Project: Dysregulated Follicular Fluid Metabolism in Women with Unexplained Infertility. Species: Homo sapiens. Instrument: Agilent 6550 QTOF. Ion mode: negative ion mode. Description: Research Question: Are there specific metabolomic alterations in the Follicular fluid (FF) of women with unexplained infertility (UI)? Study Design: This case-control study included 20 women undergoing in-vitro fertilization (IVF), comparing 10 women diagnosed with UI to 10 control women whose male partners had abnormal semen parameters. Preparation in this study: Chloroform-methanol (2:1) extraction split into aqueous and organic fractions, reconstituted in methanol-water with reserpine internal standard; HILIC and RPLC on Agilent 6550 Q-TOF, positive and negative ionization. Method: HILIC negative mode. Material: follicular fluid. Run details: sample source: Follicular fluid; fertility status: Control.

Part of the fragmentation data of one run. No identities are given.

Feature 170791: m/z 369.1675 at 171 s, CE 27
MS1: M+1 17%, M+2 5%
(100.9466 10) (108.9895 7) (130.9804 21) (153.0003 29) (158.8350 7) (168.0808 11) (177.0124 13) (182.9916 6) (205.9991 9) (220.9848 11) (243.0205 12) (292.1461 12) (302.9752 17) (311.1694 16) (329.0262 6) (340.2768 10) (351.2773 10) (369.1679 999)

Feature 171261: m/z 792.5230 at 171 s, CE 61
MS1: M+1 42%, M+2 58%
(168.0392 220) (169.0423 26) (224.0637 64) (255.2280 520) (256.2310 87) (279.2279 999) (280.2305 203) (281.2418 326) (282.2446 55)

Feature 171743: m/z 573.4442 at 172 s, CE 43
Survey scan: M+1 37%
(109.0589 327) (125.0917 492) (139.1096 269) (171.0987 652) (181.1195 286) (206.1541 207) (223.1284 547) (224.1338 290) (259.2072 201) (277.2089 832) (279.2270 721) (280.2246 274) (293.2064 356) (295.2203 999) (297.2378 953) (401.3337 368) (459.3694 284) (461.3939 212) (511.4417 495) (512.4507 205) (513.4584 329) (537.4151 272) (541.4521 231) (555.4363 495) (556.4374 460) (557.4441 523) (558.4509 266) (573.4423 312)

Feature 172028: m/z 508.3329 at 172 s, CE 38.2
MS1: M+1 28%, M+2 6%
(152.9947 40) (168.0397 105) (187.0130 22) (192.9837 25) (224.0657 87) (255.0258 23) (283.2586 999) (284.2617 287) (475.3649 22)

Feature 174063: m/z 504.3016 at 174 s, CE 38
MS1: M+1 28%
(123.0783 23) (152.9915 103) (165.1239 22) (168.0383 84) (194.0485 36) (224.0652 266) (227.1921 53) (228.2028 27) (242.0734 69) (255.0023 39) (255.0256 30) (265.1668 21) (279.2276 999) (280.2300 250) (281.2421 432) (282.2461 107) (283.2148 36) (283.2581 382) (291.2301 22) (442.4034 21) (443.4086 36) (460.4131 22) (486.3943 44)

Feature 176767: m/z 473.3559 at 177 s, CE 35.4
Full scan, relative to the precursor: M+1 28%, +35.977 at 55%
(113.0926 325) (120.0157 302) (127.0735 190) (127.1089 251) (163.0671 206) (172.9910 221) (205.1581 999) (239.0043 366) (248.9787 212) (261.0454 195) (267.1095 319) (269.0825 207) (279.2176 250) (323.0053 181) (350.0121 187) (363.0226 217) (399.2116 215) (411.3460 534) (412.3674 444) (413.3724 352) (417.2094 188) (429.3637 371) (433.3958 271) (455.3434 454) (457.2373 208) (457.3648 842) (459.3753 363) (473.3519 336)

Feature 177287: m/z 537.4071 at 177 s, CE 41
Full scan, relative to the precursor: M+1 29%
(141.1257 26) (152.9917 32) (168.0399 37) (201.1108 25) (224.0658 73) (242.0757 29) (253.2113 21) (255.2278 999) (256.2301 64) (297.2353 35) (313.2339 32) (315.2477 234) (316.2477 49) (333.2726 26) (475.4054 23) (501.3834 23) (537.4064 35)

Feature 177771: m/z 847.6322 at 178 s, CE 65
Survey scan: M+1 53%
(168.0393 999) (169.0425 49) (283.2574 43) (284.2630 21)

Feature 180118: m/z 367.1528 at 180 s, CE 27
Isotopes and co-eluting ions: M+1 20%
(158.1880 8) (195.1657 9) (256.7110 7) (291.1359 18) (328.9724 15) (356.3596 11) (367.1521 999)

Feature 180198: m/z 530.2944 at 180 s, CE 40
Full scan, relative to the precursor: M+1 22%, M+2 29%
(168.0388 42) (224.0631 74) (242.0748 34) (255.2282 999) (256.2302 197)

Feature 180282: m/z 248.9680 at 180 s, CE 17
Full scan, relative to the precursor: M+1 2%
(111.0053 17) (168.9995 26) (228.9859 14) (248.9677 999)

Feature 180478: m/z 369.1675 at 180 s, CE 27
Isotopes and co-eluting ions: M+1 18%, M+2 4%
(136.9861 13) (179.1031 6) (208.9054 9) (208.9877 11) (209.0389 6) (266.1801 12) (282.9648 6) (311.1572 7) (312.1722 12) (325.9846 19) (333.1655 11) (369.1674 999)
